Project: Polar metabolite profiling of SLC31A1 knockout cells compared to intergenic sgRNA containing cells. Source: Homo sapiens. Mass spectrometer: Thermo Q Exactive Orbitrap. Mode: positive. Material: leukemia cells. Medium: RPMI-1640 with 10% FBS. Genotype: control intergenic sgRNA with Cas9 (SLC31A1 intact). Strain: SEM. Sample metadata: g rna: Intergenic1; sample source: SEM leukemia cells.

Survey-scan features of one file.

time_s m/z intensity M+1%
196 693.991 2.7e5 -
196 280.081 2.5e5 -
196 417.195 2.5e5 -
196 271.319 2.4e5 -
197 158.081 1.6e6 -
197 286.092 5.2e5 -
197 215.055 5.0e5 -
197 155.045 4.5e5 -
197 271.128 3.8e5 -
197 483.908 3.5e5 -
197 238.118 2.7e5 -
197 265.081 2.7e5 -
197 255.170 2.4e5 -
197 137.035 2.4e5 -
198 152.071 1.3e6 -
198 142.620 4.9e5 -
198 154.097 3.8e5 -
198 298.091 3.0e5 -
198 184.084 2.9e5 -
198 500.875 2.7e5 -
198 631.027 2.6e5 -
198 173.056 2.3e5 -
198 312.107 2.2e5 -
200 142.050 1.1e6 -
200 166.097 6.4e5 -
200 204.123 6.3e5 -
200 254.102 3.7e5 -
200 355.144 3.3e5 -
200 236.103 2.6e5 -
201 498.879 1.1e6 -
201 231.097 4.9e5 -
201 167.034 4.2e5 -
201 484.900 3.5e5 -
201 193.097 2.5e5 -
201 942.818 2.5e5 -
201 161.071 2.4e5 -
201 284.076 2.3e5 -
202 199.060 4.5e5 -
202 154.097 4.2e5 -
203 120.068 2.0e6 -
203 185.045 5.9e5 -
203 206.102 3.8e5 -
203 211.140 3.1e5 -
203 108.068 3.0e5 -
203 167.073 2.6e5 -
203 244.093 2.3e5 -
204 208.108 1.9e6 16
204 170.045 1.9e6 9
204 193.061 6.0e5 -
204 253.118 4.1e5 -
204 160.087 2.7e5 -
204 301.137 2.4e5 -
205 311.073 2.3e6 12
205 185.065 4.2e5 -
205 221.103 2.8e5 -
205 215.074 2.2e5 -
206 119.060 1.5e6 -
206 230.066 7.3e5 -
206 185.076 6.7e5 -
206 185.110 5.9e5 -
206 190.071 5.7e5 -
206 272.060 5.7e5 -
206 326.125 4.6e5 -
206 241.118 4.5e5 -
206 397.140 2.5e5 -
208 342.134 1.2e6 -
208 126.066 3.9e5 -
208 367.042 3.6e5 -
209 263.069 9.9e5 -
209 238.071 7.8e5 -
209 169.061 6.5e5 -
209 122.079 5.8e5 -
209 219.097 3.8e5 -
209 157.043 2.5e5 -
210 289.065 1.4e6 -
210 127.050 6.7e5 -
210 198.087 4.9e5 -
210 376.166 4.5e5 -
210 288.069 4.3e5 -
210 130.050 4.0e5 -
211 192.081 1.0e6 -
211 148.060 4.5e5 -
211 457.201 2.2e5 -
212 185.161 2.0e6 11
212 210.092 3.6e5 -
212 223.071 2.9e5 -
212 175.067 2.4e5 -
213 377.162 1.4e6 23
213 211.088 1.3e6 -
213 132.065 9.0e5 -
213 217.118 5.7e5 -
213 73.076 4.0e5 -
213 218.066 3.4e5 -
215 113.075 2.2e6 15
215 185.027 1.7e6 -
215 113.039 1.4e6 -
215 154.073 9.1e5 -
215 910.848 8.2e5 53
215 168.079 6.2e5 -
215 305.141 5.6e5 -
215 203.081 5.4e5 -
215 278.145 4.3e5 -
215 152.034 3.2e5 -
215 268.118 2.6e5 -
216 127.050 1.7e6 -
216 152.071 1.2e6 -
216 175.054 5.2e5 -
216 662.020 4.6e5 -
216 271.109 4.3e5 -
216 82.052 3.8e5 -
217 109.076 1.0e6 -
217 346.070 6.0e5 -
217 240.106 4.4e5 -
217 109.040 3.1e5 -
217 134.060 3.1e5 -
217 145.072 2.8e5 -
217 381.020 2.4e5 -
217 191.048 2.4e5 -
217 150.067 2.2e5 -
217 181.061 2.2e5 -
218 482.905 1.7e6 -
218 185.078 8.7e5 -
218 177.095 4.6e5 -
218 224.103 3.7e5 -
218 192.066 2.4e5 -
219 113.038 1.2e6 -
219 113.076 9.5e5 -
219 196.108 6.8e5 -
219 704.576 3.3e5 -
219 351.025 3.0e5 -
220 311.033 1.1e6 -
220 157.061 7.8e5 -
220 442.912 3.9e5 -
220 188.063 2.8e5 -
221 136.063 5.9e5 -
223 122.071 1.1e6 -
223 905.893 9.0e5 37
223 327.135 5.1e5 -
223 73.076 5.0e5 -
223 156.077 4.6e5 -
223 286.111 2.7e5 -
223 121.039 2.4e5 -
224 111.055 1.7e6 -
224 880.873 9.8e5 31
224 248.076 5.4e5 -
224 329.043 3.3e5 -
225 468.903 7.1e5 -
225 100.052 3.5e5 -
225 82.048 2.5e5 -
226 147.055 8.7e5 -
226 150.112 7.6e5 -
226 117.055 2.8e5 -
227 150.055 1.2e6 -
227 135.055 7.0e5 -
227 114.055 6.6e5 -
227 169.049 5.2e5 -
227 215.055 3.8e5 -
227 250.092 3.1e5 -
228 171.073 9.9e5 -
228 599.057 5.9e5 31
228 139.039 5.7e5 -
228 523.956 5.0e5 -
228 242.113 4.4e5 -
228 144.079 3.0e5 -
228 374.107 2.4e5 -
229 354.075 7.6e5 -
229 171.070 5.5e5 -
229 107.060 4.8e5 -
229 385.168 4.0e5 -
229 171.067 2.8e5 -
229 96.068 2.4e5 -
229 293.087 2.2e5 -
231 197.056 1.8e6 12
231 170.092 8.7e5 -
231 532.014 6.6e5 -
231 212.103 5.0e5 -
231 237.048 4.7e5 -
231 331.147 4.6e5 -
231 422.977 2.6e5 -
232 155.045 2.4e6 8
232 231.097 1.8e6 -
232 285.108 1.7e6 -
232 452.927 1.6e6 21
232 234.133 1.4e6 -
232 190.107 1.0e6 -
232 172.073 5.3e5 -
232 134.081 4.4e5 -
232 97.102 2.6e5 -
232 385.048 2.5e5 -
232 140.058 2.5e5 -
233 189.087 1.5e6 -
233 446.010 1.4e6 -
233 446.003 1.1e6 -
233 215.066 8.1e5 -
233 446.019 6.7e5 -
233 200.103 6.2e5 -
233 116.071 3.1e5 -
233 170.096 2.2e5 -
234 217.082 2.2e6 9
234 171.084 6.1e5 -
234 907.890 3.2e5 -
234 256.045 2.8e5 -
235 214.071 1.7e6 -
235 240.086 8.3e5 18
235 140.071 5.1e5 -
235 276.107 3.8e5 -
235 180.077 2.2e5 -
236 200.092 1.6e6 9
236 248.113 1.4e6 11
236 123.055 1.2e6 -
236 268.081 8.3e5 -
236 382.070 6.2e5 -
236 357.129 4.6e5 -
236 213.059 4.5e5 -
236 449.980 3.6e5 -
237 270.097 6.2e5 -
237 140.107 5.9e5 -
237 218.102 5.8e5 -
237 256.129 3.3e5 -
237 140.034 3.0e5 -
239 234.097 1.1e6 -
239 428.951 8.8e5 -
239 241.150 5.9e5 -
239 446.234 4.1e5 -
239 445.734 3.1e5 -
239 313.102 3.0e5 -
239 185.056 2.7e5 -
239 128.107 2.6e5 -
239 447.012 2.4e5 -
240 229.118 1.4e6 -
240 245.065 7.8e5 -
240 846.903 4.9e5 -
240 224.092 4.7e5 -
240 111.493 3.6e5 -
240 175.060 3.3e5 -
240 259.129 2.8e5 -
240 143.154 2.2e5 -
241 283.092 5.5e5 -
241 156.102 5.1e5 -
241 232.118 4.3e5 -
241 194.045 3.9e5 -
241 260.113 3.8e5 -
241 298.092 3.3e5 -
241 343.113 2.9e5 -
241 330.118 2.3e5 -
242 230.102 8.4e5 -
242 242.102 8.3e5 -
242 446.228 4.8e5 -
242 445.718 2.5e5 -
243 191.081 5.2e5 -
243 232.081 4.9e5 -
243 445.728 4.5e5 -
243 301.103 3.9e5 -
243 318.118 2.4e5 -
244 445.952 1.9e6 -
244 227.102 1.7e6 11
244 195.076 1.0e6 -
244 172.060 7.3e5 -
244 229.082 5.4e5 -
244 288.107 4.3e5 -
245 74.060 8.3e5 -
245 230.066 8.0e5 -
245 189.123 3.2e5 -
245 446.221 2.9e5 -
245 282.097 2.3e5 -
247 156.077 4.4e5 -
247 172.097 4.0e5 -
247 502.004 3.4e5 -
247 446.028 3.1e5 -
247 212.103 2.6e5 -
247 262.201 2.6e5 -
248 81.045 2.3e6 -
248 226.118 1.0e6 -
248 412.935 7.7e5 -
248 842.950 5.6e5 -
248 469.201 3.0e5 -
249 449.968 1.2e6 19
249 180.087 1.0e6 -
249 843.945 4.8e5 -
249 247.082 4.1e5 -
249 168.113 4.0e5 -
249 264.107 3.8e5 -
249 336.023 3.3e5 -
250 177.095 7.3e5 -
250 140.082 3.9e5 -
250 304.102 3.3e5 -
250 109.052 2.6e5 -
250 328.102 2.6e5 -
250 240.098 2.2e5 -
251 203.103 1.2e6 -
251 262.092 7.1e5 -
252 151.087 4.0e5 -
252 175.071 3.7e5 -
252 154.097 2.3e5 -
253 143.028 3.8e5 -
255 841.947 1.6e6 -
255 175.108 3.1e5 -
255 254.102 2.7e5 -
255 217.104 2.3e5 -
256 161.038 2.7e5 -
256 155.034 2.2e5 -
257 314.087 1.0e6 16
257 173.044 6.4e5 -
257 112.087 4.7e5 -
257 228.098 4.0e5 -
257 187.053 2.8e5 -
257 98.071 2.8e5 -
258 107.060 1.1e6 -
258 241.099 3.3e5 -
258 143.096 3.0e5 -
259 143.086 2.3e6 -
259 143.073 9.7e5 -
259 134.081 6.6e5 -
259 272.113 4.0e5 -
259 492.985 2.2e5 -
260 140.054 2.3e5 -
262 220.081 1.5e6 12
262 132.066 6.1e5 -
262 238.092 6.0e5 -
262 112.063 2.2e5 -
263 107.060 1.1e6 14
263 94.052 3.7e5 -
263 84.044 3.5e5 -
263 96.044 2.7e5 -
264 140.082 2.2e6 -
264 197.092 1.9e6 12
264 136.087 1.4e6 -
264 95.060 1.1e6 -
264 221.059 9.0e5 -
264 115.086 8.9e5 -
264 126.067 8.4e5 -
264 143.091 7.9e5 -
264 149.071 7.1e5 -
264 125.082 7.1e5 -
264 166.097 6.2e5 -
264 184.108 6.0e5 -
264 148.087 5.4e5 -
264 337.031 5.2e5 -
264 138.066 4.9e5 -
264 214.118 3.2e5 -
264 236.113 2.9e5 -
264 133.076 2.9e5 -
264 180.077 2.8e5 -
264 216.100 2.5e5 -
265 143.128 1.4e6 -
265 179.081 1.4e6 -
265 112.039 1.3e6 -
265 187.071 6.5e5 -
265 143.070 4.9e5 -
265 266.050 2.2e5 -
266 202.071 1.3e6 -
266 130.050 9.6e5 -
266 143.065 3.0e5 -
266 298.120 2.4e5 -
266 413.785 2.4e5 -
267 816.929 4.3e5 -
268 111.055 1.1e6 -
268 457.200 3.9e5 -
270 89.997 1.0e6 -
271 199.071 8.8e5 -
271 90.108 2.9e5 -
272 414.028 6.1e5 -
272 259.045 3.5e5 -
272 399.082 2.7e5 -
273 233.092 7.4e5 -
273 294.113 7.0e5 -
273 869.942 2.3e5 -
273 243.050 2.2e5 -
274 191.081 8.3e5 -
274 491.982 7.3e5 -
274 122.060 6.0e5 -
274 346.113 2.7e5 -
275 218.139 9.7e5 13
276 224.055 1.5e6 -
276 244.081 7.8e5 -
276 242.066 5.2e5 -
276 205.064 3.8e5 -
276 130.063 3.2e5 -
278 246.097 2.0e6 11
278 89.996 1.0e6 -
278 82.052 2.9e5 -
279 255.043 2.0e6 -
279 140.082 1.7e6 -
279 98.071 1.6e6 -
279 137.082 1.6e6 -
279 154.097 1.4e6 -
279 164.082 9.3e5 -
279 136.087 8.3e5 -
279 156.077 6.9e5 -
279 170.092 6.4e5 -
279 126.067 6.0e5 -
279 127.087 6.0e5 -
279 166.097 5.6e5 -
279 165.113 4.3e5 -
279 138.066 3.8e5 -
279 182.092 3.3e5 -
279 184.073 2.7e5 -
279 109.076 2.4e5 -
280 141.066 1.9e6 8
280 129.071 2.7e5 -
